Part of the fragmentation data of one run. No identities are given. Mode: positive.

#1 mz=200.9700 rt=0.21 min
  70.066: 3.6%
  84.960: 18.9%
  102.970: 3.0%
  116.988: 4.7%
  134.999: 21.6%
  144.983: 3.1%
  153.010: 9.9%
  162.994: 23.6%
  163.995: 2.7%
  172.978: 12.1%
  184.046: 3.0%
  190.989: 100.0%
  191.990: 11.0%
  200.973: 23.6%

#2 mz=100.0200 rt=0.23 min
  55.055: 2.3%
  56.050: 4.9%
  56.965: 4.1%
  58.954: 2.6%
  58.998: 65.9%
  59.999: 3.8%
  77.009: 46.9%
  78.009: 2.8%
  82.014: 100.0%
  83.014: 4.7%
  95.019: 8.2%

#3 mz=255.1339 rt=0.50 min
  55.055: 20.5%
  70.065: 20.2%
  81.034: 14.0%
  83.049: 14.0%
  84.081: 41.1%
  101.060: 25.0%
  154.086: 25.3%
  191.118: 12.7%
  196.096: 23.8%
  209.129: 26.8%
  211.145: 19.3%
  237.123: 20.2%
  238.072: 12.8%
  255.137: 100.0%

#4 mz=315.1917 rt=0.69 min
  84.081: 18.8%
  86.097: 5.0%
  123.044: 4.3%
  315.192: 100.0%

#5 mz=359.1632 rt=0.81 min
  84.081: 13.4%
  124.947: 6.2%
  167.951: 6.6%
  241.788: 7.9%
  353.820: 7.2%
  359.163: 100.0%

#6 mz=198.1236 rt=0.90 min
  74.097: 16.7%
  75.088: 3.3%
  82.066: 3.5%
  84.081: 4.1%
  89.042: 10.7%
  95.120: 2.5%
  100.076: 5.7%
  112.087: 3.0%
  114.055: 3.5%
  126.955: 2.8%
  138.091: 5.1%
  152.107: 4.3%
  180.113: 71.3%
  198.126: 100.0%

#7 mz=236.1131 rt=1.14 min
  86.097: 7.5%
  137.108: 100.0%
  218.095: 68.6%

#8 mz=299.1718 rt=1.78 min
  84.081: 6.1%
  199.087: 5.8%
  299.172: 100.0%

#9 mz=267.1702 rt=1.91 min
  77.112: 2.9%
  84.960: 3.6%
  124.900: 3.5%
  168.066: 4.6%
  174.900: 5.7%
  192.911: 13.3%
  220.907: 5.5%
  244.888: 4.2%
  248.899: 12.2%
  267.171: 100.0%

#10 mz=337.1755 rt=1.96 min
  55.055: 6.6%
  70.066: 5.6%
  84.081: 11.4%
  113.945: 5.4%
  200.071: 7.2%
  219.113: 12.3%
  292.883: 6.4%
  337.177: 100.0%

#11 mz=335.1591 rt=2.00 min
  70.066: 8.5%
  83.045: 6.5%
  84.081: 13.4%
  130.098: 11.5%
  156.103: 12.4%
  200.071: 13.0%
  335.161: 100.0%

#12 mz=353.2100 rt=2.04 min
  84.081: 14.8%
  106.974: 6.8%
  155.989: 7.7%
  353.208: 100.0%

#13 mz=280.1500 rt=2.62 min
  70.066: 79.2%
  84.081: 59.8%
  114.854: 57.1%
  168.037: 52.3%
  203.107: 61.6%
  209.081: 97.5%
  215.106: 100.0%
  227.107: 84.2%
  261.051: 50.6%

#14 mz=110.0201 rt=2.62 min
  55.055: 2.9%
  67.055: 6.7%
  72.938: 2.9%
  77.999: 12.3%
  81.070: 3.5%
  87.004: 100.0%
  88.005: 4.2%
  96.009: 10.4%
  97.010: 4.0%

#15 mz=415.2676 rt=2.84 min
  70.066: 13.7%
  71.003: 2.5%
  84.081: 12.9%
  86.097: 5.7%
  415.267: 100.0%

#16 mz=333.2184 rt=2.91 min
  55.040: 5.5%
  70.066: 8.7%
  84.081: 12.9%
  165.004: 7.6%
  183.123: 7.1%
  205.195: 9.0%
  306.267: 7.7%
  333.218: 100.0%

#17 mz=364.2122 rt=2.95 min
  84.081: 5.7%
  146.060: 3.1%
  156.091: 2.5%
  214.233: 2.4%
  263.136: 3.0%
  322.031: 2.9%
  364.213: 100.0%

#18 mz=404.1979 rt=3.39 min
  56.943: 3.5%
  86.097: 4.3%
  87.072: 3.8%
  148.074: 26.1%
  196.045: 4.4%
  202.084: 100.0%
  327.167: 38.0%
  328.175: 5.0%
  356.654: 3.9%
  357.185: 5.2%

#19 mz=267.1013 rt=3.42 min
  76.977: 3.3%
  98.040: 3.5%
  107.049: 5.6%
  136.938: 3.4%
  193.102: 4.3%
  197.097: 3.8%
  207.081: 4.6%
  221.096: 28.0%
  225.091: 26.5%
  249.091: 46.1%
  249.147: 4.5%
  267.100: 100.0%

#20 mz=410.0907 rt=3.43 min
  84.081: 6.3%
  137.936: 4.5%
  249.044: 7.4%
  305.117: 4.5%
  315.973: 4.4%
  325.075: 43.9%
  343.086: 49.0%
  369.066: 95.7%
  387.075: 100.0%
  388.080: 6.8%

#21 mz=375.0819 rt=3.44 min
  50.037: 5.5%
  62.982: 6.0%
  72.081: 7.0%
  86.097: 6.7%
  135.055: 7.4%
  232.094: 9.6%
  258.719: 8.6%
  331.091: 11.3%
  375.084: 100.0%

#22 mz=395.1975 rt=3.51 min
  72.081: 5.5%
  84.081: 4.2%
  295.143: 16.7%
  377.284: 7.5%
  395.198: 100.0%

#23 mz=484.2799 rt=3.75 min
  83.086: 4.0%
  126.092: 2.7%
  180.102: 3.9%
  195.975: 2.0%
  303.170: 18.1%
  353.249: 7.2%
  359.160: 10.4%
  359.198: 100.0%
  360.201: 7.2%
  371.261: 2.8%
  484.282: 26.3%

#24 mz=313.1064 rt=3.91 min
  84.960: 6.4%
  192.911: 7.5%
  211.075: 5.8%
  248.900: 16.7%
  253.086: 100.0%
  254.090: 9.7%
  266.912: 9.9%
  313.106: 36.5%

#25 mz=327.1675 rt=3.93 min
  93.070: 1.7%
  133.102: 1.9%
  147.065: 2.5%
  147.117: 1.6%
  148.074: 1.5%
  157.102: 1.6%
  159.117: 4.5%
  161.133: 1.7%
  202.084: 49.5%
  203.089: 1.8%
  253.194: 7.8%
  281.227: 1.8%
  309.222: 2.5%
  327.168: 100.0%

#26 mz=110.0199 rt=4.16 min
  67.055: 7.8%
  72.937: 2.9%
  77.999: 10.1%
  81.070: 3.1%
  87.004: 100.0%
  88.004: 3.4%
  96.009: 8.6%

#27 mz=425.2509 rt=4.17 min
  59.050: 6.2%
  74.059: 5.8%
  75.027: 12.4%
  85.029: 5.5%
  90.976: 6.8%
  107.085: 7.9%
  131.086: 7.5%
  159.117: 8.3%
  163.982: 6.8%
  173.133: 11.4%
  176.108: 7.4%
  417.972: 6.9%
  425.254: 100.0%

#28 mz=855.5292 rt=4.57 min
  59.937: 5.9%
  166.968: 7.2%
  429.232: 9.5%
  431.278: 42.3%
  447.243: 43.0%
  447.310: 18.3%
  465.254: 100.0%
  545.644: 9.3%
  707.377: 10.2%
  766.293: 10.2%

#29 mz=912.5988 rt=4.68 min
  431.278: 91.3%
  432.281: 7.9%
  504.313: 100.0%
  505.316: 10.9%

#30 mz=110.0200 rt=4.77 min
  67.055: 9.4%
  77.999: 10.8%
  87.004: 100.0%
  88.004: 3.6%
  96.009: 9.4%

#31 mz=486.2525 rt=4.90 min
  75.027: 5.7%
  77.022: 8.2%
  80.948: 34.8%
  88.984: 4.8%
  199.967: 4.6%
  223.079: 4.4%
  346.196: 4.2%
  445.227: 22.3%
  451.940: 5.3%
  463.236: 100.0%
  464.242: 7.0%
  468.329: 5.4%
  481.248: 47.8%
  486.249: 5.7%

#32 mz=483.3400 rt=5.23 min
  74.016: 16.1%
  75.027: 27.8%
  77.969: 15.4%
  105.070: 25.6%
  106.878: 15.9%
  110.135: 15.7%
  147.116: 22.6%
  228.102: 37.9%
  328.281: 19.9%
  341.186: 21.3%
  362.267: 25.5%
  413.307: 100.0%
  429.299: 24.2%

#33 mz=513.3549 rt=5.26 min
  75.027: 32.1%
  90.977: 22.9%
  92.053: 5.1%
  95.085: 4.9%
  98.005: 4.2%
  106.999: 7.3%
  159.116: 4.3%
  174.096: 8.3%
  242.821: 4.6%
  269.797: 5.0%
  337.251: 4.9%
  398.043: 5.2%
  513.361: 100.0%

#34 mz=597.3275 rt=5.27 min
  122.875: 3.9%
  162.055: 4.0%
  180.102: 100.0%
  181.106: 4.6%
  228.102: 15.8%
  315.066: 4.3%
  341.185: 26.6%
  369.180: 6.7%

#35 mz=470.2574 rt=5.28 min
  80.948: 6.5%
  121.101: 2.4%
  294.044: 2.1%
  429.233: 29.9%
  447.243: 100.0%
  448.246: 10.5%

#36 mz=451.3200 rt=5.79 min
  61.040: 100.0%
  70.955: 2.6%
  166.929: 3.1%
  337.254: 12.6%
  355.263: 33.8%
  373.274: 7.4%

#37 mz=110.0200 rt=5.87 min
  67.055: 9.2%
  77.999: 11.9%
  87.004: 100.0%
  88.005: 12.6%
  96.010: 7.5%
  97.010: 6.4%

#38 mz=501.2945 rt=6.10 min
  154.070: 7.2%
  482.143: 9.1%
  497.885: 7.7%
  501.294: 100.0%

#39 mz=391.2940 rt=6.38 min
  69.070: 5.9%
  123.044: 8.9%
  149.024: 5.6%
  284.692: 5.3%
  327.185: 19.9%
  391.293: 100.0%

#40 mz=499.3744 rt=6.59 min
  89.957: 4.0%
  90.977: 19.4%
  158.964: 16.0%
  161.200: 4.9%
  226.953: 9.7%
  324.164: 4.5%
  499.379: 100.0%

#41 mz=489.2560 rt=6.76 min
  60.945: 4.2%
  75.027: 4.7%
  82.945: 5.7%
  90.977: 29.9%
  421.270: 100.0%
  422.273: 6.5%
  489.256: 17.9%

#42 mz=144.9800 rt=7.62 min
  62.930: 18.8%
  103.956: 11.7%
  121.966: 100.0%
  144.982: 5.1%

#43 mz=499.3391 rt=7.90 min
  70.007: 1.7%
  90.977: 21.7%
  99.873: 2.3%
  158.964: 16.8%
  226.952: 10.9%
  356.287: 2.0%
  499.340: 100.0%

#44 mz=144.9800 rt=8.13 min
  62.930: 18.4%
  103.956: 11.0%
  121.966: 100.0%
  144.982: 4.9%

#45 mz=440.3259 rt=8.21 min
  90.977: 3.6%
  158.035: 12.5%
  158.967: 1.8%
  200.913: 1.9%
  296.095: 2.2%
  305.280: 3.9%
  374.850: 2.3%
  440.326: 100.0%

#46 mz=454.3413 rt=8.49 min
  73.891: 2.0%
  117.905: 2.1%
  172.049: 15.3%
  305.282: 8.2%
  395.863: 2.6%
  454.342: 100.0%

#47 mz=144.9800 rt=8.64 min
  62.930: 19.2%
  103.956: 11.7%
  121.966: 100.0%
  144.982: 5.7%

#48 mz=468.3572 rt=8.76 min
  113.111: 1.6%
  149.179: 1.6%
  184.889: 2.1%
  186.065: 11.6%
  305.282: 9.2%
  358.277: 2.0%
  468.358: 100.0%

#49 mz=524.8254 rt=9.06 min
  79.008: 6.0%
  184.889: 100.0%
  252.877: 70.1%
  257.786: 5.6%
  320.864: 33.0%
  350.236: 5.9%

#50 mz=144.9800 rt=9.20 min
  62.930: 19.5%
  103.956: 11.5%
  121.966: 100.0%
  144.982: 5.1%

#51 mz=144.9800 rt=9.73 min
  62.930: 18.4%
  103.956: 12.1%
  121.966: 100.0%
  144.982: 5.4%

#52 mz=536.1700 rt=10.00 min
  73.047: 9.0%
  91.058: 20.2%
  149.045: 16.9%
  167.056: 39.5%
  195.971: 5.5%
  223.064: 5.0%
  225.044: 5.3%
  239.096: 8.2%
  281.051: 12.1%
  299.062: 100.0%
  300.063: 11.3%
  344.977: 12.6%
  359.030: 7.7%
  415.038: 10.8%

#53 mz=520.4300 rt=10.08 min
  57.070: 17.9%
  71.086: 3.8%
  76.065: 2.2%
  85.102: 2.5%
  107.049: 3.1%
  135.045: 3.0%
  149.060: 12.2%
  162.186: 2.2%
  177.055: 100.0%
  191.943: 2.4%
  195.065: 3.0%
  205.122: 3.3%
  233.118: 5.1%
  413.789: 2.6%

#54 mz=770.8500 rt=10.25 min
  75.881: 4.8%
  90.977: 35.3%
  158.964: 51.3%
  168.792: 5.7%
  226.952: 100.0%
  295.257: 6.8%
  362.927: 6.4%

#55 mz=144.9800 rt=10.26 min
  62.930: 19.1%
  103.956: 11.6%
  121.966: 100.0%
  144.982: 6.2%

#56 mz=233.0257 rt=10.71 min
  59.050: 5.5%
  87.977: 49.2%
  92.962: 5.8%
  104.008: 100.0%
  105.004: 8.0%
  147.014: 24.2%

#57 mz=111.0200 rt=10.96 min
  69.045: 100.0%
  70.065: 89.0%
  97.010: 53.0%

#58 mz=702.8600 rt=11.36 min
  57.034: 3.4%
  57.058: 3.3%
  59.050: 25.2%
  90.977: 54.4%
  100.893: 3.5%
  123.917: 3.6%
  158.965: 68.4%
  194.046: 4.0%
  226.952: 100.0%
  331.145: 4.7%
  348.267: 4.1%
  362.929: 8.7%
  415.985: 4.9%
  608.917: 4.6%

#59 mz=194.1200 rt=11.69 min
  58.066: 16.3%
  92.049: 3.3%
  135.044: 51.9%
  149.060: 5.1%
  194.118: 100.0%

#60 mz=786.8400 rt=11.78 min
  64.978: 42.7%
  90.977: 7.3%
  98.009: 3.4%
  158.965: 5.3%
  174.953: 100.0%
  200.952: 49.5%
  226.952: 4.4%
  242.940: 26.5%
  303.315: 3.5%
  305.277: 3.7%
  310.928: 34.1%
  332.744: 3.9%
  378.916: 14.7%
  626.478: 4.2%

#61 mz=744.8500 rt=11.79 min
  64.978: 56.0%
  90.977: 4.4%
  158.964: 4.9%
  200.952: 100.0%
  226.952: 4.5%
  336.927: 24.2%
  404.915: 4.9%

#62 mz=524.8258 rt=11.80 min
  73.896: 2.5%
  124.076: 2.9%
  184.889: 100.0%
  185.889: 3.6%
  252.877: 88.6%
  253.878: 3.6%
  320.864: 44.1%
  388.851: 2.8%

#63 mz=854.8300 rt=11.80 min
  58.074: 4.5%
  58.953: 4.8%
  64.978: 45.4%
  90.977: 13.8%
  158.965: 13.7%
  173.199: 6.3%
  174.954: 100.0%
  200.952: 56.9%
  226.952: 25.1%
  242.941: 14.1%
  310.929: 50.2%
  378.917: 22.3%
  714.183: 7.1%
  744.883: 6.3%

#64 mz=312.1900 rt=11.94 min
  84.960: 41.8%
  174.900: 29.7%
  189.114: 15.4%
  192.911: 40.6%
  210.922: 20.9%
  213.113: 5.1%
  220.906: 19.6%
  230.141: 11.2%
  230.891: 5.7%
  238.916: 14.1%
  247.905: 5.5%
  248.900: 100.0%
  265.914: 12.9%
  266.911: 61.4%

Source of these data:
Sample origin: Rattus norvegicus
Instrument: Q Exactive
Preparation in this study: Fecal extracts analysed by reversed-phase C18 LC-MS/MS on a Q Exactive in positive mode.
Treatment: prebiotic diet
Material: feces
Project: ONR Primary - Rat - fecal
